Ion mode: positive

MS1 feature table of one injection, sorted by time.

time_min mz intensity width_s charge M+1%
7.91 182.990 2.3e1 5 - -
7.91 100.513 1.5e1 6 - -
7.91 102.095 2.2e1 7 - -
7.91 143.967 1.5e1 6 - -
7.92 186.968 3.6e1 4 - -
7.92 547.306 3.5e1 3 - -
7.93 513.294 2.4e1 7 - -
7.93 139.996 1.5e1 8 - -
7.93 608.340 1.4e1 5 - -
7.93 159.976 1.3e1 11 - -
7.93 511.279 1.0e1 6 - -
7.96 283.254 2.9e1 4 - -
7.96 111.991 1.7e1 6 - -
7.97 111.987 1.8e1 8 - -
7.98 112.018 3.0e1 7 - -
7.98 115.971 1.7e1 4 - -
7.99 680.276 1.5e1 6 1 33
7.99 682.255 1.3e1 3 - -
8.01 185.993 1.5e1 2 - -
8.02 602.355 2.3e1 6 - -
8.02 637.258 1.2e1 4 - -
8.02 301.257 5.7e1 3 - -
8.02 547.300 1.6e1 5 - -
8.02 100.515 1.4e1 5 - -
8.02 169.980 1.3e1 8 - -
8.04 130.975 3.3e1 4 - -
8.04 551.334 1.5e1 4 - -
8.05 241.890 9.1e0 3 - -
8.05 114.977 7.8e0 5 - -
8.06 155.000 3.8e1 9 - -
8.06 145.930 1.1e1 5 - -
8.07 111.527 1.1e1 6 - -
8.08 301.262 4.4e1 3 - -
8.08 102.091 1.7e1 7 - -
8.08 149.029 2.1e1 5 - -
8.08 111.522 1.0e1 4 - -
8.09 117.963 8.1e0 5 - -
8.10 102.097 2.0e1 9 - -
8.12 112.020 3.9e1 28 - -
8.14 158.007 1.3e1 4 - -
8.14 142.971 1.2e1 3 - -
8.14 184.995 1.0e1 5 - -
8.15 114.973 1.1e1 5 - -
8.16 111.984 1.5e1 4 - -
8.17 130.971 3.7e1 6 - -
8.17 171.999 1.3e1 4 - -
8.18 241.890 1.1e1 4 - -
8.19 186.966 3.9e1 6 - -
8.20 159.977 9.5e0 3 - -
8.21 149.030 1.1e1 3 - -
8.23 201.013 2.6e1 4 - -
8.23 115.967 1.8e1 12 - -
8.24 228.202 2.5e1 3 - -
8.24 258.892 1.1e1 4 - -
8.25 128.956 3.9e1 12 - -
8.25 112.522 9.1e0 6 - -
8.26 111.523 1.3e1 19 - -
8.27 114.977 8.1e0 6 - -
8.28 111.989 1.5e1 7 - -
8.30 100.512 1.7e1 9 - -
8.30 241.891 1.1e1 5 - -
8.30 112.518 8.1e0 6 - -
8.31 139.998 1.5e1 8 - -
8.34 158.008 1.3e1 7 - -
8.35 112.022 2.9e1 5 - -
8.35 110.022 2.4e1 32 - -
8.35 100.509 1.8e1 6 - -
8.35 185.993 1.2e1 4 - -
8.35 143.964 1.2e1 4 - -
8.35 195.142 9.1e0 6 - -
8.35 241.897 9.1e0 6 - -
8.35 142.967 9.1e0 4 - -
8.37 156.964 8.1e0 2 - -
8.41 201.009 3.2e1 6 - -
8.41 1461.669 8.1e0 3 - -
8.42 171.995 1.0e1 6 - -
8.42 547.297 1.0e1 8 - -
8.44 158.002 7.5e0 4 - -
8.46 186.957 3.0e1 3 - -
8.46 143.966 1.3e1 8 - -
8.46 497.327 8.1e0 6 - -
8.48 111.986 2.1e1 23 - -
8.48 102.094 1.9e1 7 - -
8.48 111.523 1.3e1 19 - -
8.50 182.992 2.8e1 2 - -
8.51 172.001 8.1e0 6 - -
8.52 337.291 8.1e0 3 - -
8.52 156.998 9.1e0 4 - -
8.53 110.023 2.2e1 10 - -
8.53 159.970 1.2e1 4 - -
8.54 169.979 1.6e1 6 - -
8.55 112.018 4.4e1 17 - -
8.55 182.983 1.9e1 4 - -
8.56 185.986 8.1e0 6 - -
8.57 112.022 3.4e1 6 - -
8.57 115.969 1.8e1 33 - -
8.58 128.956 4.3e1 17 - -
8.61 130.973 3.7e1 22 - -
8.61 265.107 2.6e1 5 - -
8.61 113.062 1.5e1 5 - -
8.61 145.934 1.0e1 5 - -
8.62 241.893 1.6e1 5 - -
8.62 102.028 1.0e1 4 - -
8.64 112.519 8.1e0 13 - -
8.65 102.092 1.3e1 5 - -
8.65 156.969 1.2e1 5 - -
8.67 186.964 3.3e1 4 - -
8.67 155.005 3.0e1 20 - -
8.67 110.020 2.4e1 4 - -
8.67 143.959 1.5e1 7 - -
8.68 111.988 2.0e1 4 - -
8.69 159.976 1.1e1 4 - -
8.71 149.955 1.0e1 2 - -
8.73 201.017 2.1e1 10 - -
8.74 241.889 1.5e1 6 - -
8.74 140.998 1.0e1 4 - -
8.75 145.956 7.8e0 4 - -
8.77 112.020 4.5e1 22 - -
8.77 169.982 1.1e1 4 - -
8.78 159.975 1.3e1 4 - -
8.79 112.519 8.1e0 13 - -
8.79 275.206 4.5e1 11 - -
8.80 417.244 8.0e0 5 - -
8.83 102.094 1.3e1 4 - -
8.84 241.891 1.2e1 3 - -
8.85 111.522 1.6e1 7 - -
8.85 102.129 7.4e0 6 - -
8.86 185.987 1.1e1 8 - -
8.87 102.097 1.8e1 9 - -
8.87 115.967 1.5e1 8 - -
8.87 117.939 7.7e0 5 - -
8.88 128.958 3.9e1 27 - -
8.89 111.528 1.2e1 5 - -
8.91 201.018 2.8e1 9 - -
8.91 100.511 1.9e1 12 - -
8.93 143.959 1.1e1 6 - -
8.95 130.970 3.0e1 3 - -
8.95 184.994 1.6e1 7 - -
8.95 111.990 1.4e1 4 - -
8.95 186.961 3.2e1 6 - -
8.97 143.972 1.3e1 3 - -
8.98 139.993 1.7e1 10 - -
8.99 115.970 1.3e1 4 - -
9.00 267.129 5.9e1 7 - -
9.01 102.131 8.1e0 4 - -
9.01 795.350 3.7e1 5 1 31
9.01 425.146 3.2e1 4 - -
9.02 129.058 1.0e1 3 - -
9.03 433.248 5.1e1 9 - -
9.03 112.021 3.9e1 8 - -
9.03 486.096 3.6e1 6 - -
9.03 410.174 3.4e1 4 - -
9.03 147.068 1.5e1 5 - -
9.04 389.196 4.5e1 13 - -
9.04 171.993 1.1e1 7 - -
9.04 792.397 8.1e0 4 - -
9.05 111.983 1.5e1 3 - -
9.06 826.281 1.7e1 7 1 59
9.07 102.093 3.3e1 7 - -
9.07 476.268 7.9e0 5 - -
9.09 112.961 1.3e1 5 - -
9.10 147.070 9.1e0 5 - -
9.12 102.096 1.7e1 4 - -
9.12 241.893 1.0e1 4 - -
9.13 130.972 3.4e1 11 - -
9.13 106.077 9.1e0 10 - -
9.14 419.236 4.1e1 8 - -
9.16 433.245 5.4e1 3 - -
9.16 155.002 2.6e1 5 - -
9.16 369.168 1.9e1 6 - -
9.18 165.993 9.1e0 7 - -
9.19 128.957 4.1e1 24 - -
9.20 405.206 9.1e0 5 - -
9.21 433.251 4.4e1 8 - -
9.21 201.015 1.9e1 5 - -
9.21 241.888 1.8e1 4 - -
9.22 128.953 3.3e1 9 - -
9.22 110.022 3.0e1 45 - -
9.22 486.111 2.2e1 5 - -
9.22 410.183 1.8e1 6 - -
9.22 425.149 1.8e1 6 - -
9.23 419.232 4.6e1 2 - -
9.23 267.129 3.5e1 4 - -
9.23 145.932 8.1e0 3 - -
9.23 111.524 1.4e1 26 - -
9.24 474.259 4.8e1 3 - -
9.24 159.970 1.0e1 5 - -
9.25 101.072 1.0e1 5 - -
9.26 102.099 1.7e1 4 - -
9.27 113.971 4.9e1 9 - -
9.28 466.221 3.2e1 3 - -
9.28 155.000 2.9e1 8 - -
9.29 434.255 9.4e0 4 - -
9.30 201.015 2.3e1 3 - -
9.30 139.989 2.0e1 5 - -
9.31 112.965 9.6e0 4 - -
9.34 100.510 2.4e1 4 - -
9.34 293.220 9.1e0 4 - -
9.34 115.967 1.7e1 8 - -
9.38 182.988 2.3e1 4 - -
9.39 143.966 1.7e1 8 - -
9.39 169.984 1.3e1 3 - -
9.40 186.961 3.0e1 10 - -
9.40 114.973 1.2e1 5 - -
9.41 111.985 1.6e1 18 - -
9.41 158.009 1.1e1 8 - -
9.42 102.094 1.7e1 13 - -
9.42 113.022 1.5e1 6 - -
9.43 142.968 1.1e1 8 - -
9.44 140.999 1.4e1 6 - -
9.45 130.972 3.4e1 14 - -
9.46 101.076 9.1e0 5 - -
9.46 327.019 9.0e0 7 - -
9.47 185.989 1.5e1 9 - -
9.48 201.013 2.1e1 6 - -
9.48 145.960 1.0e1 2 - -
9.48 112.525 1.0e1 5 - -
9.49 159.977 1.1e1 3 - -
9.50 111.990 2.0e1 5 - -
9.50 113.016 8.1e0 4 - -
9.51 111.521 1.2e1 4 - -
9.53 100.513 2.6e1 5 - -
9.56 115.970 2.1e1 10 - -
9.56 112.518 1.0e1 4 - -
9.57 143.961 1.7e1 5 - -
9.60 194.120 9.1e0 4 - -
9.61 293.219 1.6e1 3 - -
9.61 185.985 1.3e1 3 - -
9.62 155.006 2.8e1 10 - -
9.62 139.990 2.7e1 6 - -
9.62 275.209 1.9e1 6 - -
9.65 159.969 1.0e1 7 - -
9.66 102.096 1.7e1 5 - -
9.66 111.984 1.2e1 4 - -
9.69 143.966 1.4e1 4 - -
9.71 112.964 1.1e1 6 - -
9.73 112.518 1.3e1 5 - -
9.74 155.002 2.5e1 8 - -
9.76 159.967 8.6e0 6 - -
9.77 128.956 3.7e1 18 - -
9.77 201.015 2.0e1 8 - -
9.77 143.961 1.6e1 7 - -
9.77 111.987 1.4e1 6 - -
9.78 115.970 2.1e1 9 - -
9.78 183.085 5.1e1 7 - -
9.79 100.011 9.1e0 8 - -
9.81 100.014 8.0e0 3 - -
9.84 130.972 3.3e1 43 - -
9.85 113.969 5.6e1 114 - -
9.85 185.987 1.4e1 4 - -
9.87 183.089 3.7e1 3 - -
9.87 182.992 2.8e1 5 - -
9.87 155.004 2.5e1 4 - -
9.93 102.094 1.6e1 16 - -
9.94 446.264 3.2e1 5 - -
9.94 415.223 5.1e1 9 - -
9.94 154.998 2.8e1 4 - -
9.94 258.899 1.2e1 3 - -
9.95 460.283 3.3e1 4 - -
9.95 184.996 1.6e1 10 - -
9.97 100.512 2.2e1 11 - -
9.98 115.967 1.4e1 7 - -
9.99 143.963 2.1e1 4 - -
10.02 158.966 5.4e1 19 - -
10.03 112.519 1.5e1 6 - -
10.03 141.002 1.1e1 7 - -
10.04 155.004 2.6e1 4 - -
10.05 143.966 1.8e1 9 - -
10.05 297.242 1.3e1 4 - -
10.05 111.525 1.6e1 8 - -
10.05 171.995 7.3e0 6 - -
10.06 186.969 2.6e1 6 - -
10.07 169.985 1.2e1 5 - -
10.09 113.020 1.0e1 8 - -
10.09 158.013 9.1e0 5 - -
10.10 155.001 2.9e1 3 - -
10.10 111.987 1.7e1 8 - -
10.10 142.972 1.2e1 4 - -
10.11 100.511 2.4e1 16 - -
10.13 415.213 2.4e1 3 - -
10.13 130.969 2.3e1 5 - -
10.13 201.012 2.0e1 10 - -
10.14 416.220 1.2e1 6 - -
10.15 115.968 2.3e1 7 - -
10.15 111.521 1.4e1 6 - -
10.16 135.124 2.9e1 5 - -
10.16 701.369 1.7e1 2 - -
10.16 515.322 3.2e1 8 - -
10.16 367.663 2.4e1 5 - -
10.17 677.384 4.9e1 9 - -
10.17 570.243 9.1e0 6 - -
10.18 293.220 1.1e1 3 - -
10.19 261.230 5.1e1 9 - -
10.19 366.151 4.3e1 6 - -
10.19 615.318 2.0e1 3 - -
10.20 705.332 3.2e1 8 2 44
10.21 415.219 2.5e1 6 - -
10.22 182.988 2.8e1 4 - -
10.22 112.525 1.2e1 3 - -
10.22 376.308 2.3e1 3 - -
10.22 715.352 1.4e1 7 - -
10.23 700.371 4.1e1 7 - -
10.23 169.983 1.4e1 4 - -
10.23 571.249 1.4e1 8 - -
10.24 368.152 4.3e1 6 - -
10.24 297.255 1.8e1 3 - -
10.25 660.377 4.1e1 8 - -
10.25 701.363 1.5e1 5 - -
10.25 678.373 1.4e1 4 - -
10.27 341.280 2.0e1 8 - -
10.27 113.017 1.1e1 8 - -
10.27 158.968 4.9e1 4 - -
10.27 111.524 2.1e1 6 - -
10.27 101.073 8.1e0 5 - -
10.29 297.249 1.8e1 6 - -
10.30 376.313 2.8e1 5 - -
10.30 111.989 1.4e1 7 - -
10.31 453.273 1.1e1 5 - -
10.32 477.288 5.0e1 9 - -
10.32 337.241 4.9e1 8 - -
10.32 521.277 2.3e1 4 - -
10.32 240.107 1.3e1 6 - -
10.32 336.268 1.2e1 7 - -
10.33 731.308 3.5e1 5 - -
10.33 155.003 2.8e1 7 - -
10.33 677.372 2.1e1 3 - -
10.33 704.322 1.5e1 6 - -
10.33 366.651 1.3e1 3 - -
10.33 678.405 1.0e1 2 - -
10.33 169.982 7.8e0 5 - -
10.34 346.300 4.1e1 6 - -
10.34 360.312 2.6e1 5 - -
10.34 184.985 1.5e1 4 - -
10.34 474.261 9.1e0 3 - -
10.35 492.278 2.9e1 6 - -
10.35 128.956 2.9e1 17 - -
10.35 100.512 2.3e1 17 - -
10.35 111.525 1.6e1 3 - -
10.35 185.993 1.0e1 3 - -
10.36 695.401 3.3e1 4 - -
10.36 115.971 2.1e1 6 - -
10.36 102.096 1.5e1 5 - -
10.36 112.521 1.4e1 6 - -
10.37 452.246 1.6e1 6 - -
10.38 1032.523 1.9e1 3 - -
10.38 139.992 2.5e1 9 - -
10.38 360.319 2.2e1 4 - -
10.39 158.965 4.4e1 9 - -
10.41 1049.573 8.1e0 5 - -
10.43 130.968 2.4e1 7 - -
10.43 415.225 1.4e1 3 - -
10.43 660.379 3.6e1 8 - -
10.43 405.341 1.9e1 6 - -
10.43 729.312 9.1e0 2 - -
10.44 515.328 4.9e1 8 - -
10.44 696.419 3.9e1 4 - -
10.44 130.974 2.1e1 9 - -
10.44 673.305 1.3e1 5 - -
10.44 365.660 9.7e0 5 - -
10.44 471.280 9.1e0 5 - -
10.45 368.153 4.5e1 4 - -
10.45 498.316 3.3e1 7 - -
10.45 415.211 1.2e1 3 - -
10.45 1375.777 9.1e0 5 - -
10.46 573.240 1.2e1 5 - -
10.46 1044.036 1.0e1 5 - -
10.47 660.369 4.1e1 3 - -
10.47 498.323 3.9e1 21 - -
10.47 102.096 1.5e1 4 - -
10.47 1354.750 8.0e0 4 - -
10.48 705.832 3.8e1 4 2 108
10.48 336.277 3.1e1 6 - -
10.48 704.841 3.1e1 8 - -
10.48 633.290 1.8e1 6 - -
10.49 366.158 4.5e1 9 2 40
10.49 704.329 4.5e1 5 - -
10.49 368.646 1.9e1 5 - -
10.49 365.649 9.3e0 5 - -
10.49 708.422 3.0e1 7 - -
10.49 706.838 2.5e1 7 - -
10.49 571.250 2.2e1 7 - -
10.50 516.327 2.5e1 8 - -
10.50 111.522 1.5e1 4 - -
10.50 596.310 1.2e1 4 - -
10.50 113.018 1.1e1 13 - -
10.51 1370.779 1.5e1 2 - -
10.51 615.296 1.2e1 5 - -
10.51 112.522 1.1e1 4 - -
10.52 128.957 3.0e1 19 - -
10.52 577.280 1.9e1 6 - -
10.53 139.993 2.0e1 4 - -
10.54 309.208 1.4e1 4 - -
10.54 1152.647 1.0e1 5 - -
10.54 141.002 9.1e0 5 - -
10.54 370.161 7.5e0 5 - -
10.55 368.157 2.9e1 6 - -
10.56 367.654 1.8e1 5 - -
10.56 111.986 1.1e1 4 - -
10.57 706.349 1.3e1 6 - -
10.57 101.074 1.1e1 10 - -
